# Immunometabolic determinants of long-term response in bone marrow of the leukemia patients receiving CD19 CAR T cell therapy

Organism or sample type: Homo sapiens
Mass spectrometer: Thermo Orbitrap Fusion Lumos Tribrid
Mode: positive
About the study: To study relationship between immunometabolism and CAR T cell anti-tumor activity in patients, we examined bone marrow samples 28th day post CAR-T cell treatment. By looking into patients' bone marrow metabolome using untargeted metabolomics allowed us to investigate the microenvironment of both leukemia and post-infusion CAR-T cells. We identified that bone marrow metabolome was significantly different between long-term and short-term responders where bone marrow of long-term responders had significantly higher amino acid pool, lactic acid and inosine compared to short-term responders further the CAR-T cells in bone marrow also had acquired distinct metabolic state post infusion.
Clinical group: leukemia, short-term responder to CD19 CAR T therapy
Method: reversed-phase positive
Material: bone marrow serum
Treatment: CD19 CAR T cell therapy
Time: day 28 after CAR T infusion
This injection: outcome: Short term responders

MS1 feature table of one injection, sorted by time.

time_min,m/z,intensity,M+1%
11.62,179.143,5.7e5,-
11.62,793.507,1.0e6,-
11.62,437.361,9.9e5,-
11.62,788.551,9.0e5,47
11.62,547.435,7.7e5,-
11.64,869.254,8.9e5,-
11.64,745.585,8.0e5,-
11.64,376.342,3.6e6,-
11.64,739.606,3.1e6,54
11.64,746.084,2.5e6,91
11.64,774.541,9.5e5,63
11.65,566.430,3.6e6,-
11.65,249.647,3.4e6,-
11.65,190.999,1.8e6,-
11.65,267.268,1.3e6,-
11.65,391.357,7.6e5,-
11.66,250.145,2.1e6,34
11.66,575.467,2.0e6,-
11.66,508.280,8.6e5,-
11.66,190.001,8.2e5,-
11.66,457.260,7.7e5,-
11.67,591.460,5.1e6,44
11.67,284.295,3.8e6,20
11.67,178.289,3.2e6,-
11.67,568.428,2.9e6,31
11.67,559.472,1.7e6,-
11.67,521.420,1.7e6,-
11.67,503.409,1.5e6,-
11.67,543.402,1.4e6,-
11.67,579.497,1.1e6,-
11.67,685.436,9.8e5,-
11.67,416.365,7.7e5,-
11.67,491.372,5.7e5,-
11.68,656.226,5.1e6,59
11.68,371.101,3.9e6,24
11.68,355.070,3.7e6,33
11.68,593.476,2.8e6,50
11.68,445.120,1.7e6,-
11.68,223.064,1.6e6,-
11.68,429.089,7.5e5,-
11.69,248.059,9.4e5,-
11.69,633.150,6.6e5,-
11.70,560.475,9.3e5,-
11.70,515.371,7.5e5,-
11.70,310.311,7.5e5,-
11.70,251.201,5.9e5,-
11.71,435.347,8.9e5,-
11.71,576.470,8.0e5,-
11.72,577.483,3.8e6,-
11.72,512.286,8.6e5,-
11.73,595.493,2.3e6,44
11.73,537.192,1.0e6,54
11.75,328.212,1.0e6,-
11.75,526.483,7.3e5,-
11.76,547.435,9.7e5,-
11.76,506.332,8.4e5,-
11.76,569.418,7.3e5,-
11.78,279.232,1.7e6,24
11.78,640.551,1.6e6,-
11.78,297.243,6.7e5,-
11.79,612.520,2.0e6,49
11.79,652.412,9.6e5,47
11.81,112.519,6.0e5,-
11.81,123.092,5.8e5,-
11.84,100.510,4.2e6,-
11.84,178.291,8.4e5,-
11.85,111.519,3.7e6,13
11.85,284.186,5.8e5,-
11.86,372.274,5.8e5,-
11.89,1194.816,1.6e6,104
11.89,573.450,8.3e5,41
11.89,523.436,5.9e5,-
11.89,748.526,5.7e5,-
11.90,181.159,8.7e5,-
11.90,199.169,8.4e5,-
11.90,724.528,6.7e5,-
11.90,505.425,6.4e5,-
11.91,163.148,7.5e5,-
11.91,731.764,6.4e5,-
11.92,178.289,2.7e6,-
11.92,548.343,6.7e5,-
11.92,402.213,6.3e5,-
11.92,430.316,6.1e5,-
11.92,413.216,6.1e5,-
11.92,519.402,2.3e6,-
11.92,542.478,1.1e6,47
11.92,376.197,6.7e5,-
11.92,453.247,5.7e5,-
11.93,473.318,3.3e6,21
11.93,518.375,1.7e6,-
11.93,330.228,1.5e6,-
11.93,423.252,1.4e6,-
11.93,641.554,9.1e5,-
11.93,377.236,8.6e5,-
11.93,605.475,8.5e5,-
11.93,342.227,7.4e5,-
11.93,486.306,7.0e5,-
11.93,393.189,6.4e5,-
11.93,568.494,6.2e5,-
11.93,421.262,6.0e5,-
11.93,560.343,5.8e5,-
11.94,625.382,9.5e5,-
11.94,800.344,7.8e5,63
11.94,450.270,7.4e5,-
11.94,339.179,6.8e5,-
11.94,962.670,6.7e5,-
11.94,425.250,6.5e5,-
11.94,395.168,6.5e5,-
11.95,934.640,2.6e6,65
11.95,300.181,1.3e6,-
11.95,939.594,8.0e5,-
11.96,670.440,1.4e6,57
11.98,536.165,1.3e6,56
11.98,540.499,8.1e5,-
11.98,391.252,7.5e5,-
11.98,496.473,6.5e5,-
12.01,459.303,4.0e6,34
12.01,476.326,1.3e6,-
12.01,342.191,6.2e5,-
12.02,802.566,6.1e5,-
12.03,141.983,3.6e6,-
12.03,350.326,5.7e5,-
12.04,597.449,1.1e6,-
12.05,100.011,5.3e6,-
12.05,130.159,2.1e6,-
12.05,534.370,1.8e6,-
12.05,489.313,1.7e6,35
12.07,178.287,1.9e6,-
12.07,145.985,6.9e5,-
12.08,141.983,3.1e6,-
12.08,112.018,3.0e6,-
12.08,641.473,8.6e5,-
12.08,128.107,8.4e5,-
12.08,685.204,7.7e5,-
12.08,253.253,6.8e5,-
12.09,299.258,2.6e6,17
12.09,281.248,2.6e6,21
12.09,642.567,2.2e6,43
12.09,597.509,1.1e6,46
12.09,684.203,1.0e6,-
12.09,263.237,8.9e5,-
12.09,317.269,8.3e5,-
12.09,178.123,6.2e5,-
12.09,428.301,5.9e5,-
12.10,654.428,6.7e5,-
12.10,562.359,5.8e5,-
12.11,560.416,3.1e6,29
12.11,537.340,2.2e6,31
12.11,515.358,1.9e6,32
12.14,614.535,2.8e6,43
12.17,465.430,8.0e5,-
12.18,178.287,1.8e6,-
12.18,510.488,1.2e6,47
12.19,952.300,7.2e5,-
12.20,111.020,5.2e6,-
12.20,736.543,3.6e6,51
12.20,924.269,2.3e6,-
12.20,925.270,2.2e6,-
12.20,954.300,5.9e5,65
12.21,706.496,3.7e6,52
12.21,575.467,1.7e6,40
12.21,597.449,1.7e6,34
12.21,495.265,1.1e6,35
12.21,763.517,5.8e5,-
12.22,111.092,2.6e6,-
12.22,551.328,2.0e6,40
12.22,165.113,1.2e6,-
12.22,721.507,1.1e6,-
12.22,557.457,7.7e5,-
12.22,592.494,7.3e5,-
12.22,123.092,7.1e5,-
12.22,926.268,2.1e6,60
12.22,1370.956,1.8e6,92
12.22,738.550,6.2e5,-
12.23,111.020,4.4e6,-
12.23,178.289,2.1e6,-
12.23,926.605,1.0e6,-
12.23,1342.925,9.5e5,124
12.23,953.301,7.0e5,-
12.24,850.251,4.8e6,70
12.24,878.281,1.6e6,80
12.25,730.245,4.2e6,53
12.25,429.089,1.6e6,29
12.25,355.070,1.5e6,-
12.25,371.101,1.0e6,-
12.25,445.120,9.0e5,-
12.25,707.169,6.8e5,62
12.26,703.508,1.1e6,87
12.26,681.997,7.7e5,-
12.26,747.534,7.3e5,76
12.27,659.482,1.8e6,60
12.27,725.522,8.2e5,70
12.28,615.456,1.7e6,67
12.28,637.468,1.6e6,65
12.30,430.380,2.0e6,33
12.30,571.429,1.8e6,66
12.30,593.442,1.5e6,65
12.30,579.498,1.2e6,49
12.31,429.373,1.1e6,-
12.32,549.416,1.5e6,62
